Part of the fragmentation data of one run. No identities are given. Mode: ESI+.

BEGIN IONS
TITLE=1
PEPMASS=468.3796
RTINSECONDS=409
440.385 999
441.386 438
468.379 204
405.343 105
121.076 104
109.073 71
137.108 56
133.077 55
424.322 50
106.022 49
442.391 49
367.326 48
123.091 46
175.129 42
END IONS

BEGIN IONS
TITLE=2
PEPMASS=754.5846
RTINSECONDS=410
275.225 999
274.240 931
257.212 764
574.518 527
556.506 433
245.210 360
145.077 285
276.225 241
300.277 241
292.250 234
575.523 221
159.095 194
258.217 188
736.582 159
END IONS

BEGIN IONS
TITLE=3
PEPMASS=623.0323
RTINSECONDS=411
623.032 999
540.004 814
477.985 334
558.015 247
393.963 175
475.991 157
455.984 151
415.968 120
413.971 112
331.943 102
541.007 89
351.952 67
289.932 56
353.949 49
END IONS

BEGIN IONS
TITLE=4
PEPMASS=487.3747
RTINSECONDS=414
137.108 999
231.195 646
245.212 357
121.075 273
441.365 229
485.357 215
109.073 211
205.178 187
427.350 149
211.151 138
135.093 130
175.128 122
161.112 122
95.056 120
END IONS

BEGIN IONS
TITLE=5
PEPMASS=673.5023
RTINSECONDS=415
673.502 999
671.488 255
319.214 161
375.242 70
377.260 30
320.220 27
376.250 13
321.228 12
227.113 10
337.264 10
END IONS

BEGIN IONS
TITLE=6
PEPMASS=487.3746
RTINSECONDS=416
137.109 999
231.195 438
245.212 326
121.075 313
427.351 210
441.365 194
205.177 183
179.123 167
109.073 139
221.027 131
211.152 127
138.112 121
123.092 119
485.357 116
END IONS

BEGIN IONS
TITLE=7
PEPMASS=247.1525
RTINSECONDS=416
124.061 999
148.064 264
165.093 173
107.032 64
83.029 46
END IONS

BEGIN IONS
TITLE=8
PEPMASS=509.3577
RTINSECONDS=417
509.356 999
283.254 96
256.250 72
167.013 55
507.399 47
121.075 46
465.352 40
221.097 38
467.341 37
506.364 37
469.353 32
149.108 32
451.336 31
507.361 30
END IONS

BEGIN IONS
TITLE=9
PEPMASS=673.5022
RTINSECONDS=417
671.488 999
673.502 941
319.214 179
375.244 107
320.219 41
END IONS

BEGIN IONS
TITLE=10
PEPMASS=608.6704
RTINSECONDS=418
608.670 999
296.320 178
352.386 175
590.656 77
353.387 45
423.360 39
297.324 38
300.316 31
591.665 29
356.381 24
313.263 22
547.268 20
606.477 20
605.458 18
END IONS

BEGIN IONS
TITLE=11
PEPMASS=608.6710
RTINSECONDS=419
608.670 999
352.387 184
296.320 181
590.657 70
353.390 56
423.356 36
297.324 33
313.265 29
300.316 27
591.671 24
606.693 21
605.438 20
356.382 20
548.280 18
END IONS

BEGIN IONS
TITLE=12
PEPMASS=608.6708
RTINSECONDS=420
608.669 999
296.320 184
352.384 163
423.356 126
590.657 74
297.325 53
353.391 52
591.660 29
606.473 29
605.430 27
356.383 25
424.360 22
313.263 20
95.058 18
END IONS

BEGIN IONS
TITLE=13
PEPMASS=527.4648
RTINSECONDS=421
524.408 999
525.411 554
237.208 143
219.194 83
506.391 73
109.074 60
121.075 52
135.093 50
507.404 42
END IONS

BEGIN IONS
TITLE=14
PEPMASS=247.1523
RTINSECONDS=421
124.062 999
148.064 363
107.033 126
165.092 112
125.064 89
83.030 78
108.036 41
END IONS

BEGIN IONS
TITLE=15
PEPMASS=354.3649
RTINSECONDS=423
354.364 999
284.283 521
285.287 129
116.082 29
312.313 26
102.062 24
266.266 22
END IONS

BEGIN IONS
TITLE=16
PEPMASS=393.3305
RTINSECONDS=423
127.014 999
109.001 537
197.098 155
183.082 150
128.018 125
267.181 121
155.047 113
169.066 103
141.030 99
211.117 91
225.135 82
253.168 74
147.094 74
95.057 70
END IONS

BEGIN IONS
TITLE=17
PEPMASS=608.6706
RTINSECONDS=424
608.670 999
352.384 204
296.320 181
423.358 153
590.660 59
353.388 55
424.361 42
591.661 24
356.381 23
606.475 22
297.325 20
469.361 20
300.314 17
605.460 15
END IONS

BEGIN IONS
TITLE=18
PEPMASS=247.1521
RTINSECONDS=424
124.061 999
148.064 291
165.093 160
107.032 105
83.030 68
125.066 44
END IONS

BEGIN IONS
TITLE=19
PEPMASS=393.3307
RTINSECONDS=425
127.014 999
109.001 412
183.081 147
141.031 113
128.016 98
211.116 97
197.099 94
225.130 87
169.067 83
267.181 83
253.168 74
281.198 61
123.091 60
115.012 55
END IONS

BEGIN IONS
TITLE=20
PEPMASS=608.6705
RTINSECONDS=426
608.669 999
423.356 185
296.319 183
352.386 179
590.661 64
353.390 56
297.325 37
424.359 31
300.316 26
606.435 23
591.661 22
605.413 18
405.350 17
313.260 16
END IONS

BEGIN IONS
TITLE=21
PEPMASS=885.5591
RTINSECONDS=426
885.557 999
575.266 463
515.242 148
576.268 129
473.229 45
547.269 41
516.248 39
883.632 35
869.568 34
577.270 28
825.530 27
459.216 23
870.568 22
827.548 21
END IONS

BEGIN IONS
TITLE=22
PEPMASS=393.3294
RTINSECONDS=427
127.014 999
109.001 412
169.066 138
183.082 123
197.099 101
211.116 96
225.132 95
141.030 92
267.179 90
239.150 63
281.201 57
95.055 55
115.012 54
155.046 50
END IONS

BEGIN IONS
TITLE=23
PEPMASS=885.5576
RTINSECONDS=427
885.557 999
575.263 410
576.268 140
515.242 110
547.262 41
869.558 41
516.243 36
473.229 30
883.610 29
548.275 22
577.272 22
593.276 21
870.564 21
827.553 20
END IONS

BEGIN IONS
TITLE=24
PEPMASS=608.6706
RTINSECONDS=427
608.669 999
352.385 195
296.320 194
590.657 69
297.322 58
353.388 49
606.463 33
591.658 30
605.447 21
313.261 19
300.314 19
423.353 19
356.377 16
547.267 13
END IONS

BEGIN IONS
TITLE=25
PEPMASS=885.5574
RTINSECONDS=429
885.557 999
575.265 321
576.267 113
515.241 79
883.624 53
547.269 44
827.555 36
487.248 32
516.242 30
869.562 29
473.231 25
592.270 23
826.533 19
882.611 16
END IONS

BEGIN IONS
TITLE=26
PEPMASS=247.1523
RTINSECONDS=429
124.062 999
148.064 243
165.092 118
107.033 118
83.030 70
125.066 55
END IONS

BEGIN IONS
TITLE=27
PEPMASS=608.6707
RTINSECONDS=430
608.670 999
296.322 245
352.385 242
590.661 74
297.323 59
353.385 41
274.241 34
606.470 32
591.662 29
292.249 28
438.363 26
300.316 25
605.470 22
606.421 22
END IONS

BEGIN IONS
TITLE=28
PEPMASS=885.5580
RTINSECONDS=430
885.558 999
575.264 250
576.269 74
515.241 71
883.628 61
547.269 35
592.271 29
825.545 28
593.267 26
516.241 24
577.268 19
828.554 19
869.562 19
594.276 18
END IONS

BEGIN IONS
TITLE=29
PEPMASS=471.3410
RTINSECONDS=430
205.031 999
471.340 913
469.310 208
411.356 151
203.012 150
429.371 124
469.355 112
97.070 85
175.092 80
123.056 80
206.033 78
469.197 66
109.074 65
149.114 64
END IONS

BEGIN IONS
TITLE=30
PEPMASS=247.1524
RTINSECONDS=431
124.061 999
148.064 366
165.093 182
107.034 47
125.064 44
END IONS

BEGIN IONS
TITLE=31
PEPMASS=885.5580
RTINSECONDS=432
885.558 999
575.265 230
883.632 125
576.268 83
825.533 53
593.272 48
515.244 36
592.267 30
882.608 26
827.546 22
826.544 21
547.273 21
516.249 20
607.253 18
END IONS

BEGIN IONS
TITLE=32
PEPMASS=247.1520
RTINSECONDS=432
124.061 999
148.063 207
107.032 119
165.093 80
83.028 53
END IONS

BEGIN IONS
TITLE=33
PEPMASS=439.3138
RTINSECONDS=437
173.000 999
437.187 191
439.313 121
191.014 92
95.056 88
174.004 69
END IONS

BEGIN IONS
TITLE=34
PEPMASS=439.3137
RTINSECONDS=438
173.001 999
437.190 401
439.314 186
95.055 86
174.006 64
123.054 54
436.394 52
437.365 50
171.092 47
191.013 46
82.043 45
111.089 45
437.341 41
END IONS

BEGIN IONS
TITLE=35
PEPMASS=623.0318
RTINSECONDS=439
623.032 999
540.004 884
477.986 372
558.015 307
393.963 200
475.990 192
455.983 181
413.971 153
415.965 131
331.944 110
541.006 92
351.951 73
620.705 65
457.979 64
END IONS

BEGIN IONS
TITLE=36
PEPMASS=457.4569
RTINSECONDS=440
95.056 999
123.091 387
109.074 375
81.038 275
403.424 266
137.110 144
97.073 124
455.336 105
411.359 96
421.428 87
119.059 85
83.057 71
113.068 70
137.036 69
END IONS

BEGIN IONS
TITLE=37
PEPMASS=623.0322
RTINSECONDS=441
623.031 999
540.004 882
477.986 356
558.015 288
393.965 217
475.989 196
455.983 171
413.971 134
415.965 113
541.007 98
331.944 89
351.950 69
620.707 67
457.977 61
END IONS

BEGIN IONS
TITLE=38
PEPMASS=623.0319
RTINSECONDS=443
623.031 999
540.004 886
477.986 382
558.015 317
393.963 244
455.983 222
475.989 218
415.966 150
331.945 132
413.971 118
541.006 113
351.952 87
620.706 85
289.932 71
END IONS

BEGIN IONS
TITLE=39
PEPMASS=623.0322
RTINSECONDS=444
623.031 999
540.003 907
477.986 313
558.016 291
393.964 204
475.991 173
455.984 155
413.971 145
415.967 110
331.943 101
621.449 95
620.707 94
541.005 87
289.931 75
END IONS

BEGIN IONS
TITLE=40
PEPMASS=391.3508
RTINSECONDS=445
125.034 999
391.350 914
153.068 439
167.086 263
181.101 218
195.119 183
139.052 182
251.185 138
223.153 133
209.136 126
237.171 102
126.037 92
265.202 92
293.238 72
END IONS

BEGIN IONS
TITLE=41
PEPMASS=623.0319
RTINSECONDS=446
623.031 999
540.004 858
477.986 348
558.016 297
393.963 217
475.990 206
455.984 200
413.971 151
415.967 129
541.007 101
331.946 97
351.954 87
620.708 85
621.451 76
END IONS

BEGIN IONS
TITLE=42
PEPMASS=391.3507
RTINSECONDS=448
125.034 999
391.350 912
139.052 438
181.103 255
330.308 211
167.088 209
153.068 192
195.119 167
143.048 104
123.019 97
321.270 97
251.188 93
331.315 87
81.038 68
END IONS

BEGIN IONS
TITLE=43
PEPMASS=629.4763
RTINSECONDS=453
629.477 999
317.198 150
627.489 90
373.227 82
319.214 40
318.201 35
355.062 26
313.262 24
223.047 21
626.460 16
209.063 16
445.359 16
237.090 15
331.215 15
END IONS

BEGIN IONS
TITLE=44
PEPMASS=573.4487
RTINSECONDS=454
573.448 999
317.200 664
411.357 338
571.439 181
318.201 142
412.357 125
121.039 85
570.450 84
429.323 59
319.209 57
109.075 54
282.268 51
195.075 44
163.128 41
END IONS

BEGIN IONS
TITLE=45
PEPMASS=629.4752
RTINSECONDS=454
629.475 999
317.200 151
373.227 62
627.490 61
318.203 26
319.212 23
375.238 20
223.047 19
320.218 19
355.059 19
627.418 18
374.235 17
313.268 16
626.487 14
END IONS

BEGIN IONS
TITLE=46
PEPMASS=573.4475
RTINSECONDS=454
573.446 999
317.197 618
411.352 224
571.483 149
571.431 124
318.202 62
446.391 58
412.360 45
570.487 42
410.370 41
319.213 38
473.348 36
177.038 34
173.077 33
END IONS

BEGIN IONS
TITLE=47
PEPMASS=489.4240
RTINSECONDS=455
489.424 999
487.407 441
487.322 35
464.443 24
353.308 23
486.514 20
411.366 19
END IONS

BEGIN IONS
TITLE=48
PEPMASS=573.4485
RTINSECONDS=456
573.449 999
317.198 583
318.204 126
571.428 90
571.472 68
411.355 64
97.073 42
473.360 35
412.358 31
570.575 31
319.218 26
END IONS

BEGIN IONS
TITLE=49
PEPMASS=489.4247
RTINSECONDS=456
489.423 999
487.409 429
487.359 32
487.334 27
END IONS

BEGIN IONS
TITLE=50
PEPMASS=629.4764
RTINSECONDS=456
629.475 999
317.198 118
627.499 78
373.227 72
319.215 45
318.205 38
299.053 33
95.057 28
345.191 26
355.062 25
313.264 23
356.057 20
375.242 19
221.099 17
END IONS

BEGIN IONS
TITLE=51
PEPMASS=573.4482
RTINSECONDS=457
573.446 999
317.197 655
318.202 134
571.432 130
411.355 111
571.478 47
412.363 45
473.359 44
319.213 44
570.454 43
570.424 39
125.991 36
END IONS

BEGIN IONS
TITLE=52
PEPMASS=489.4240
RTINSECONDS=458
489.424 999
487.408 564
109.075 39
486.380 23
END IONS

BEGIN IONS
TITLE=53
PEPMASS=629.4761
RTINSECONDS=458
629.473 999
317.199 140
627.488 115
373.225 74
319.215 62
318.198 43
313.266 28
355.057 26
411.349 21
345.191 19
375.244 19
627.655 18
325.148 18
626.475 18
END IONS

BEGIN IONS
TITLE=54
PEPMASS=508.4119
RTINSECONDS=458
508.412 999
464.385 196
283.252 107
256.250 98
121.075 90
465.382 83
480.418 76
133.078 58
150.069 57
450.373 48
83.055 46
109.074 43
481.420 41
105.042 40
END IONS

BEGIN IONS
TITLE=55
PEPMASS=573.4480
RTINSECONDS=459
573.448 999
317.197 694
318.202 127
571.472 85
411.354 74
571.428 68
319.215 48
195.079 40
109.073 36
570.438 35
95.057 31
133.075 31
473.358 28
END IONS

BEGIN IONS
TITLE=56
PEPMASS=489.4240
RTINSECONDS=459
489.424 999
487.409 461
447.353 22
449.374 22
428.310 20
END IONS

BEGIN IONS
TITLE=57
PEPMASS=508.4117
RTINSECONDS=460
508.414 999
464.386 199
283.251 93
480.417 82
121.076 81
256.250 73
465.387 61
123.093 59
137.107 51
466.392 50
147.093 49
149.111 45
161.110 43
325.279 41
END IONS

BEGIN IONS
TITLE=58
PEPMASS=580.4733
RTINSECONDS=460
580.473 999
578.657 136
578.451 31
577.438 30
121.076 22
577.486 22
577.387 20
158.101 16
149.109 16
181.067 15
578.568 15
562.485 12
479.258 12
237.091 11
END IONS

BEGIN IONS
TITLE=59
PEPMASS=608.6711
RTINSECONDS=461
608.670 999
296.320 211
352.387 195
297.323 64
353.390 62
590.665 54
591.666 46
300.314 38
165.070 35
605.472 24
606.474 18
356.380 17
354.392 16
338.366 16
END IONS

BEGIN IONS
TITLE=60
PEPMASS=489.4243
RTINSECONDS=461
489.425 999
487.410 444
487.355 102
428.317 72
135.095 70
237.100 64
END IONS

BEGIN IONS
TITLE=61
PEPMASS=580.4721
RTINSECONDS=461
580.471 999
578.659 193
578.456 46
578.417 31
577.456 31
577.401 21
296.319 18
578.517 16
111.092 15
562.471 15
95.057 15
123.091 14
147.094 14
578.324 14
END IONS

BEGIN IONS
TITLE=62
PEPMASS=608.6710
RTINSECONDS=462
608.670 999
296.321 205
352.386 203
297.322 58
590.662 56
353.391 51
591.660 24
495.261 23
300.316 22
605.476 20
165.070 20
338.369 16
356.379 15
606.513 15
END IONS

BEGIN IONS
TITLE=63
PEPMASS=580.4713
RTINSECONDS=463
580.471 999
578.659 206
577.447 36
562.459 34
578.518 23
296.319 21
111.053 20
564.441 20
142.915 19
450.384 16
END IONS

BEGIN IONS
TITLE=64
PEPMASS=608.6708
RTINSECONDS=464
608.670 999
296.320 211
352.386 194
590.660 86
353.388 52
165.069 50
495.263 43
297.320 40
591.664 39
605.472 22
606.480 21
181.102 21
606.692 20
300.317 19
END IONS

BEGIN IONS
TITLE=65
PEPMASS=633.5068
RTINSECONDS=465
631.491 999
633.508 588
630.375 126
319.215 100
352.383 59
375.244 51
349.226 47
324.352 46
END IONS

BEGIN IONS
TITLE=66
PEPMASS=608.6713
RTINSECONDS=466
608.670 999
352.385 169
296.320 163
495.260 65
165.070 62
590.664 62
353.391 41
297.322 39
439.197 39
591.663 36
606.469 23
313.263 23
605.461 22
356.377 17
END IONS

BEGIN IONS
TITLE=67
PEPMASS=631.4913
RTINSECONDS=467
631.491 999
629.374 548
319.213 112
375.242 33
629.505 31
629.470 29
313.268 25
END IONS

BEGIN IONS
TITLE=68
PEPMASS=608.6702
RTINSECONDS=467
608.671 999
296.320 155
352.385 141
495.265 60
590.654 44
353.391 43
165.070 33
297.324 32
439.199 30
591.663 21
605.465 21
300.316 20
606.482 20
496.263 16
END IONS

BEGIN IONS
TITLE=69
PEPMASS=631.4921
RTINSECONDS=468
631.491 999
629.373 465
319.216 99
375.244 48
629.486 39
313.262 28
349.224 24
321.232 24
352.388 21
628.521 19
END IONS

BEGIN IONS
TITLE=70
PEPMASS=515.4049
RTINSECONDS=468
515.406 999
483.377 542
484.379 203
256.251 116
512.502 73
283.248 60
513.506 37
274.261 35
257.256 35
513.401 31
284.253 29
485.383 25
END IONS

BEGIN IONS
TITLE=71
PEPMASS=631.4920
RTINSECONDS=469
631.491 999
629.373 476
319.214 168
375.242 67
629.503 39
313.267 35
320.214 33
321.234 24
474.308 24
349.228 22
324.351 19
END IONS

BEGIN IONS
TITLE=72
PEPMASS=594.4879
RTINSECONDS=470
594.487 999
592.675 190
592.475 27
576.474 23
591.494 12
121.075 10
172.113 9
577.479 8
END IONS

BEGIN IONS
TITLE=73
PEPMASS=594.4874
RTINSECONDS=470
594.487 999
592.675 136
576.479 20
592.475 18
577.482 12
312.314 11
172.114 10
121.076 9
107.057 6
533.245 6
591.482 6
END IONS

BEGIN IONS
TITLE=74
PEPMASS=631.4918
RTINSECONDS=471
631.490 999
319.214 184
629.372 143
375.242 85
313.265 64
629.513 54
474.310 45
530.372 45
320.215 35
586.440 23
628.523 23
349.226 21
324.358 20
321.224 17
END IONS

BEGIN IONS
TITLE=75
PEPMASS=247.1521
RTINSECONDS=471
124.061 999
148.064 206
107.032 123
165.093 87
125.065 60
END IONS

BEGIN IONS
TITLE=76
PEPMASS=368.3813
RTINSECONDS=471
368.380 999
284.281 74
285.285 47
165.071 40
END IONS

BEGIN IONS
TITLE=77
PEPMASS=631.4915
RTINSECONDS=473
631.492 999
474.308 285
530.375 207
319.214 198
586.443 190
629.506 134
375.242 118
475.315 111
629.465 90
531.382 76
587.440 72
376.248 55
352.389 53
355.062 43
END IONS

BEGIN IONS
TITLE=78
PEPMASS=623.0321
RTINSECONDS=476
623.032 999
540.004 848
477.985 335
558.015 296
455.983 213
620.708 211
475.990 185
413.969 175
393.963 173
331.945 113
415.966 110
289.932 83
541.004 79
351.952 72
END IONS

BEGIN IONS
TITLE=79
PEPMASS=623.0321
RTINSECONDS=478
623.032 999
540.005 777
477.985 319
558.015 257
393.964 198
620.706 174
475.990 163
413.971 115
415.967 105
541.006 98
331.945 96
455.984 92
289.930 69
351.949 56
END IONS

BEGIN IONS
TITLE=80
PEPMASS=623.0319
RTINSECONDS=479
623.032 999
540.004 775
558.015 293
477.986 276
475.991 191
393.964 189
620.705 188
455.982 152
415.967 116
413.972 109
331.945 91
541.006 81
351.953 66
289.931 65
END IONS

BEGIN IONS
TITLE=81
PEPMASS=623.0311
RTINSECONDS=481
623.032 999
540.005 889
477.987 369
558.014 266
475.990 232
620.707 229
393.965 169
455.983 143
415.966 126
541.011 114
331.943 108
413.971 104
351.951 79
457.979 57
END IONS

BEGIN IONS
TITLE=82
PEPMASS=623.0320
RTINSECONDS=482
623.031 999
540.003 852
477.986 333
558.016 247
620.706 213
475.990 199
393.964 154
455.985 130
413.971 116
415.968 113
331.944 102
541.009 80
351.949 69
457.975 54
END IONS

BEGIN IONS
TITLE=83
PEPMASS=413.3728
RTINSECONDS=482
109.038 999
97.036 739
413.371 736
395.359 273
110.041 214
123.054 181
119.059 169
91.024 119
107.058 109
217.145 107
187.131 102
173.112 98
109.073 95
411.434 94
END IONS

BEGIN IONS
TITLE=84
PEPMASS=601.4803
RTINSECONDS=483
601.478 999
317.198 851
318.198 228
599.530 105
123.018 103
599.465 96
237.093 69
598.512 65
599.420 64
501.393 54
599.316 49
182.096 47
275.122 47
83.018 44
END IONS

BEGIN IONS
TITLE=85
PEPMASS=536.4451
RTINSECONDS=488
536.444 999
464.385 303
465.387 122
256.249 90
121.075 89
450.369 88
208.188 87
480.378 75
508.446 49
283.249 46
518.430 45
245.212 44
264.255 41
451.371 40
END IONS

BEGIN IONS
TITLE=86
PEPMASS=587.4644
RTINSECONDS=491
587.463 999
331.214 551
585.449 314
332.218 156
585.530 63
558.017 57
585.360 48
584.459 47
141.068 45
526.400 42
333.221 40
95.059 35
506.392 35
532.448 33
END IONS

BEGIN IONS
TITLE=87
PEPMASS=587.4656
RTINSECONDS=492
587.466 999
331.215 548
585.449 185
332.219 146
585.527 70
558.013 60
237.091 45
584.565 38
584.510 35
311.283 32
585.283 29
225.093 27
440.388 26
149.113 25
END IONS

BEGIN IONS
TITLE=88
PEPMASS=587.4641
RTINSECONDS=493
587.463 999
331.215 553
585.450 154
332.219 148
558.020 33
209.098 30
333.228 28
532.445 25
584.498 24
END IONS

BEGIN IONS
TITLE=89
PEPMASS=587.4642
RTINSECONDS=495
587.464 999
331.216 525
332.219 136
585.447 75
585.500 39
532.449 38
584.499 37
333.224 32
277.209 22
END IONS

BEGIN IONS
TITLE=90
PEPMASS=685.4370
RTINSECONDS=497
685.437 999
END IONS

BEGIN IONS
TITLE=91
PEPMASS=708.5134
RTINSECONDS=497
551.328 999
607.390 930
495.263 925
663.454 848
608.394 443
552.330 404
664.456 398
496.268 299
439.199 157
665.460 104
609.399 104
553.334 80
497.272 65
440.200 44
END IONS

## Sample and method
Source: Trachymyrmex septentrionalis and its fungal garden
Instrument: impact HD
Sample: material: fungus garden; latitude and longitude as deposited: 39.87 N, 74.53 W; extract: dichloromethane:methanol 2:1
Study: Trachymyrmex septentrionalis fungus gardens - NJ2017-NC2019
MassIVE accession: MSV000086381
